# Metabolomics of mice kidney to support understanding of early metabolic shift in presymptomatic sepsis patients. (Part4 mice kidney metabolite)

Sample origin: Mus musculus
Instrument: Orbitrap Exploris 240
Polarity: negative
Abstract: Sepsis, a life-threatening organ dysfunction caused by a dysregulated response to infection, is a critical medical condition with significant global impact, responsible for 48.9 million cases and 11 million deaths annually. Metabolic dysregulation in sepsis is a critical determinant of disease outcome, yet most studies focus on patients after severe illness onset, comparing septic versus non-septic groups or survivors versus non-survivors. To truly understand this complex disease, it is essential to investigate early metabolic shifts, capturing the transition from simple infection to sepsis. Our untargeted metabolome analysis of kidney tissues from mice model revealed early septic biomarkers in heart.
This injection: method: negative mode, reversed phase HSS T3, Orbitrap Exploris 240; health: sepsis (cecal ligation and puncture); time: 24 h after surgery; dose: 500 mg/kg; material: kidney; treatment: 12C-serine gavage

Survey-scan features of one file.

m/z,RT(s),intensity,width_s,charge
469.024,271,5.4e4,3,-
132.868,272,2.8e5,8,-
468.016,272,5.4e4,3,-
204.088,272,8.1e4,3,-
292.976,272,5.7e4,3,-
387.225,272,5.7e4,3,-
102.949,273,2.9e5,5,-
313.959,274,2.5e5,3,-
296.956,274,2.4e5,3,1
108.020,274,1.7e5,3,-
250.951,274,1.1e5,3,-
303.930,274,1.0e5,3,-
152.023,274,9.3e4,3,-
276.899,274,9.1e4,3,-
286.928,274,9.1e4,3,-
337.960,274,8.0e4,3,-
278.896,274,6.4e4,3,-
279.954,274,5.7e4,3,-
150.018,274,5.5e4,3,-
248.925,274,1.5e5,4,-
250.922,274,1.1e5,4,-
295.094,275,1.8e5,2,-
308.125,275,1.5e5,3,-
381.214,275,1.0e5,2,-
407.052,276,3.5e5,3,1
540.043,276,3.3e5,2,-
200.056,276,3.2e5,3,-
342.987,276,3.0e5,3,-
576.020,276,2.9e5,2,-
281.114,276,2.7e5,3,-
359.031,276,2.3e5,3,1
162.982,276,2.3e5,9,-
371.921,276,1.9e5,3,1
390.933,276,1.6e5,3,1
383.990,276,1.6e5,2,-
407.898,276,1.5e5,3,-
111.020,276,1.3e5,3,-
365.932,276,1.1e5,3,-
302.045,276,1.1e5,3,-
385.989,276,8.4e4,3,-
578.017,276,8.2e4,2,-
130.944,276,6.7e4,3,-
437.967,276,6.5e4,3,-
455.973,276,6.4e4,3,-
400.962,276,6.1e4,3,-
311.050,276,5.8e4,3,-
423.047,276,5.2e4,3,-
426.911,276,5.0e4,3,-
115.040,276,3.2e5,3,-
356.000,276,1.0e5,3,-
488.917,276,8.8e4,3,-
331.036,276,8.6e4,3,-
445.943,276,8.4e4,3,-
129.019,276,8.3e4,3,-
187.109,276,8.3e4,3,-
375.960,276,7.1e4,3,-
332.959,276,6.9e4,3,-
357.997,276,6.8e4,3,-
231.099,277,1.3e5,4,-
158.925,277,1.0e5,3,-
405.163,277,6.6e4,4,-
376.057,277,5.0e4,3,-
305.968,278,7.4e4,4,-
343.946,278,6.6e4,3,-
295.939,278,6.0e4,4,-
103.040,278,2.7e5,5,-
336.168,278,1.3e5,3,-
276.102,279,1.1e5,3,-
293.885,279,6.3e4,6,-
248.904,279,6.0e4,6,-
344.031,279,5.6e4,3,-
259.094,280,7.4e4,3,-
286.888,280,5.3e4,3,-
403.068,281,1.3e5,3,-
383.011,281,1.1e5,3,-
192.034,281,8.7e4,3,-
435.985,281,7.2e4,3,-
349.958,281,5.2e4,4,-
231.099,281,8.2e4,3,-
238.875,281,7.6e4,6,-
319.987,281,6.5e4,3,-
159.030,281,6.3e4,6,-
187.072,281,5.3e4,2,-
157.872,282,1.4e5,28,-
237.934,282,1.1e5,7,-
265.851,282,5.4e4,24,-
259.962,283,3.8e5,3,-
285.910,283,3.6e5,3,-
251.931,283,3.3e5,3,-
258.182,283,3.1e5,3,-
143.035,283,2.7e5,3,-
99.045,283,2.4e5,3,-
287.907,283,2.1e5,3,-
254.070,283,2.0e5,3,-
101.024,283,1.5e5,3,-
201.088,283,1.4e5,3,-
260.971,283,1.1e5,3,-
247.938,283,7.2e4,2,-
360.895,283,5.9e4,3,-
102.949,284,2.9e5,8,-
292.167,284,2.4e5,5,1
250.942,284,1.4e5,3,-
316.151,284,7.4e4,5,-
339.838,284,7.1e4,13,-
187.042,284,5.5e4,3,-
366.029,285,3.3e5,3,1
376.057,285,2.6e5,3,1
187.109,285,2.5e5,3,-
249.091,285,1.8e5,3,-
331.060,285,9.6e4,3,-
333.060,285,7.5e4,3,-
302.135,285,5.9e4,5,-
274.141,287,8.8e4,5,-
238.021,287,6.8e4,3,-
275.880,287,5.0e4,24,-
132.868,287,3.3e5,28,-
298.070,287,2.0e5,3,-
301.131,287,9.8e4,5,-
192.034,287,8.2e4,3,-
194.049,288,2.0e5,4,-
320.065,288,1.5e5,2,-
461.909,288,1.1e5,2,-
463.906,288,6.7e4,3,-
286.188,289,1.5e5,3,-
317.099,289,6.2e4,3,-
346.162,289,5.0e4,5,-
129.936,290,2.8e5,4,-
163.847,290,1.4e5,15,-
144.923,290,1.3e5,4,-
255.822,290,1.1e5,25,-
257.819,290,1.1e5,25,-
195.811,290,1.1e5,24,-
148.879,290,8.9e4,15,-
119.908,290,7.9e4,4,-
228.846,290,6.9e4,15,-
123.878,290,6.4e4,14,-
265.890,290,5.7e4,11,-
207.837,290,4.0e5,15,-
205.840,290,3.4e5,15,-
197.902,290,2.6e5,17,-
221.947,290,2.6e5,19,-
211.918,290,1.6e5,17,-
161.850,290,1.5e5,15,-
209.834,290,1.3e5,15,-
173.926,290,1.3e5,4,-
238.875,290,1.2e5,14,-
123.902,290,1.1e5,17,-
303.913,290,1.1e5,11,-
199.899,290,1.1e5,15,-
129.867,290,1.0e5,14,-
248.904,290,1.0e5,14,-
293.885,290,9.8e4,14,-
223.902,290,9.4e4,16,-
167.928,290,9.1e4,17,-
133.907,290,8.9e4,16,-
153.913,290,7.7e4,16,-
91.912,290,7.4e4,13,-
277.086,290,7.3e4,6,-
275.918,290,6.5e4,11,-
189.870,290,6.2e4,15,-
283.856,290,6.0e4,14,-
656.715,290,5.7e4,14,1
252.916,290,5.6e4,16,-
213.873,290,5.6e4,15,-
158.908,290,5.1e4,17,-
101.934,290,5.0e4,3,-
102.949,291,2.9e5,14,-
511.793,291,9.8e4,25,1
465.787,291,8.6e4,18,-
134.865,292,2.5e5,28,-
219.845,292,2.2e5,25,-
155.874,292,2.1e5,27,-
336.859,292,1.7e5,26,1
136.910,292,1.6e5,25,-
180.900,292,1.6e5,26,-
309.109,292,1.6e5,3,-
357.251,292,1.1e5,3,-
136.863,292,9.9e4,28,-
326.830,292,6.8e4,19,-
248.887,292,5.7e4,13,-
182.897,292,5.5e4,25,-
494.790,292,5.2e4,26,-
187.874,292,8.1e4,16,-
262.965,293,1.1e5,7,-
174.077,293,1.0e5,7,-
343.198,293,5.9e4,3,-
258.146,293,5.6e4,5,-
213.915,293,5.1e4,17,-
376.066,294,8.8e4,3,-
302.172,294,6.4e4,3,-
162.042,295,1.3e5,3,-
333.963,295,9.0e4,3,-
323.934,295,8.9e4,3,-
274.141,295,7.4e4,3,-
357.226,295,7.1e4,3,-
313.905,295,6.5e4,3,-
374.157,295,5.3e4,3,-
263.044,296,3.3e5,3,-
273.073,296,2.3e5,3,-
387.909,296,1.7e5,2,-
389.906,296,1.5e5,3,-
374.938,296,9.2e4,2,-
265.041,296,9.0e4,3,-
355.926,296,6.1e4,3,-
119.036,296,5.5e4,3,-
251.104,297,1.8e5,3,-
235.954,297,1.4e5,4,-
147.066,297,5.0e4,5,-
229.874,298,2.2e5,18,-
221.842,298,1.5e5,18,-
197.808,298,1.3e5,25,-
168.836,298,7.4e4,25,-
387.188,298,7.3e4,3,-
199.805,298,6.4e4,18,-
201.889,298,5.7e4,16,-
231.871,299,8.0e4,18,-
144.067,299,6.1e4,3,-
237.088,300,3.9e5,3,1
327.986,300,2.8e5,3,-
338.015,300,2.0e5,3,-
383.114,300,1.8e5,3,-
300.041,300,1.1e5,3,-
301.049,300,8.5e4,3,-
326.997,300,7.6e4,2,-
342.086,300,7.5e4,2,-
291.021,300,5.4e4,3,-
329.983,300,5.0e4,3,-
126.881,301,1.7e5,13,-
170.871,301,1.4e5,25,-
183.848,301,1.2e5,12,-
128.878,301,1.1e5,12,-
187.861,301,9.6e4,12,-
172.868,301,9.2e4,19,-
238.858,301,8.3e4,12,-
185.845,301,8.1e4,12,-
172.830,301,6.9e4,26,-
138.907,301,5.9e4,24,-
240.855,301,5.1e4,19,-
197.890,301,5.0e4,13,-
193.877,301,5.0e4,12,-
258.916,301,5.0e4,18,-
348.995,301,5.0e4,3,-
286.189,301,3.6e5,3,1
245.097,301,1.2e5,3,-
348.018,302,1.1e5,3,-
318.167,302,5.2e4,4,-
411.996,303,3.8e5,5,-
393.935,303,3.5e5,6,-
205.072,303,1.4e5,3,-
625.049,303,8.0e4,3,-
397.032,303,7.6e4,3,-
657.061,303,6.6e4,3,-
735.004,303,6.0e4,3,-
111.009,303,5.7e4,5,-
637.081,303,5.7e4,3,-
349.996,303,5.4e4,3,-
410.001,303,5.0e4,4,-
571.131,303,4.1e5,3,1
589.073,303,3.4e5,3,1
135.032,303,3.1e5,3,-
102.949,303,3.0e5,6,-
649.147,303,2.6e5,3,-
857.154,303,2.5e5,3,-
431.063,303,2.4e5,3,1
557.136,303,2.1e5,3,1
326.057,303,2.1e5,3,-
588.066,303,2.0e5,3,-
335.061,303,1.8e5,3,-
232.932,303,1.8e5,5,1
635.079,303,1.6e5,3,-
205.035,303,1.4e5,3,-
188.941,303,1.4e5,5,-
366.998,303,1.4e5,3,-
598.150,303,1.4e5,3,-
408.002,303,1.3e5,3,-
161.046,303,1.2e5,3,-
145.051,303,1.2e5,3,-
825.216,303,1.1e5,3,-
224.060,303,1.1e5,3,-
191.020,303,9.1e4,3,-
185.947,303,8.8e4,4,-
66.769,303,8.7e4,3,-
229.937,303,8.3e4,5,-
383.042,303,8.1e4,3,-
157.931,303,8.0e4,4,-
135.029,303,7.9e4,3,-
201.071,303,7.4e4,3,-
143.952,303,6.9e4,5,-
619.108,303,6.7e4,3,-
186.934,303,5.9e4,4,-
237.092,304,4.0e5,3,-
459.997,304,1.8e5,3,-
682.072,304,8.5e4,3,-
294.086,304,7.6e4,3,-
203.087,304,6.2e4,3,-
484.937,305,1.8e5,3,-
485.944,305,1.1e5,3,-
486.933,305,9.3e4,3,-
415.231,305,8.3e4,6,-
394.940,305,5.4e4,5,-
624.043,305,5.0e4,3,-
401.967,305,2.3e5,4,1
272.162,305,1.8e5,3,-
386.139,305,1.7e5,2,-
427.915,305,1.2e5,5,-
429.912,305,1.1e5,6,-
414.945,305,5.3e4,6,-
395.932,305,5.2e4,5,-
267.098,307,2.6e5,3,1
211.918,307,1.1e5,5,-
220.065,307,7.1e4,3,-
123.902,307,6.8e4,4,-
357.251,307,5.6e4,3,-
372.189,307,5.0e4,2,-
432.124,307,3.9e5,3,-
127.870,307,2.4e5,5,-
282.084,307,2.2e5,3,-
330.167,307,1.8e5,3,-
205.840,307,1.4e5,4,-
311.974,307,1.2e5,3,-
221.843,307,1.2e5,5,-
332.031,307,1.1e5,3,-
381.126,307,1.1e5,3,-
318.131,307,1.1e5,3,-
329.183,307,8.5e4,3,-
197.808,307,7.7e4,4,-
255.822,307,7.5e4,5,-
313.971,307,7.5e4,3,-
161.850,307,5.5e4,3,-
125.873,308,4.0e5,5,-
327.987,308,3.9e5,3,-
217.866,308,2.9e5,5,-
202.072,308,1.9e5,3,-
354.107,308,1.8e5,3,-
229.874,308,1.7e5,5,-
219.845,308,1.7e5,5,-
338.015,308,1.6e5,3,-
126.881,308,1.5e5,4,-
207.837,308,1.3e5,4,-
170.871,308,1.3e5,4,-
180.900,308,1.3e5,5,-
136.910,308,1.2e5,7,-
183.848,308,1.2e5,5,-
197.902,308,1.2e5,5,-
301.050,308,1.2e5,3,-
187.861,308,1.1e5,7,-
128.878,308,9.5e4,7,-
256.955,308,9.5e4,38,-
238.858,308,8.9e4,5,-
172.868,308,8.4e4,5,-
257.819,308,8.2e4,5,-
189.858,308,7.7e4,5,-
185.845,308,7.6e4,5,-
195.811,308,6.5e4,4,-
356.104,308,6.3e4,3,-
163.847,308,5.8e4,4,-
167.928,308,5.8e4,5,-
240.855,308,5.7e4,4,-
288.157,308,5.3e4,5,-
278.115,309,3.2e5,3,-
294.110,309,1.7e5,3,-
344.076,310,3.9e5,3,-
203.002,310,1.9e5,3,-
370.946,310,1.6e5,3,-
363.941,310,1.4e5,5,-
316.151,310,9.8e4,3,-
671.021,310,9.7e4,3,-
360.141,310,9.0e4,5,-
273.065,310,8.4e4,4,-
402.994,310,6.0e4,4,-
141.936,310,5.3e4,3,-
525.090,311,4.0e5,3,-
318.005,311,3.4e5,4,1
162.982,311,3.4e5,5,-
478.161,311,2.8e5,3,-
298.078,311,2.6e5,3,1
217.072,311,2.5e5,3,-
303.070,311,2.3e5,4,-
563.065,311,1.9e5,3,1
332.981,311,1.9e5,3,-
368.949,311,1.7e5,3,-
562.057,311,1.7e5,3,-
571.097,311,1.7e5,3,-
495.130,311,1.5e5,3,-
307.084,311,1.4e5,3,-
399.072,311,1.4e5,3,-
274.003,311,1.4e5,3,-
334.979,311,1.4e5,3,-
271.059,311,1.1e5,3,-
75.009,311,1.0e5,3,-
492.938,311,9.1e4,3,-
520.933,311,9.0e4,3,-
337.008,311,8.6e4,3,-
205.035,311,7.7e4,3,-
584.074,311,6.3e4,3,-
203.087,311,6.3e4,3,-
365.040,311,6.2e4,3,-
670.015,311,5.6e4,3,-
201.071,311,4.9e4,4,-
203.074,311,4.9e4,4,-
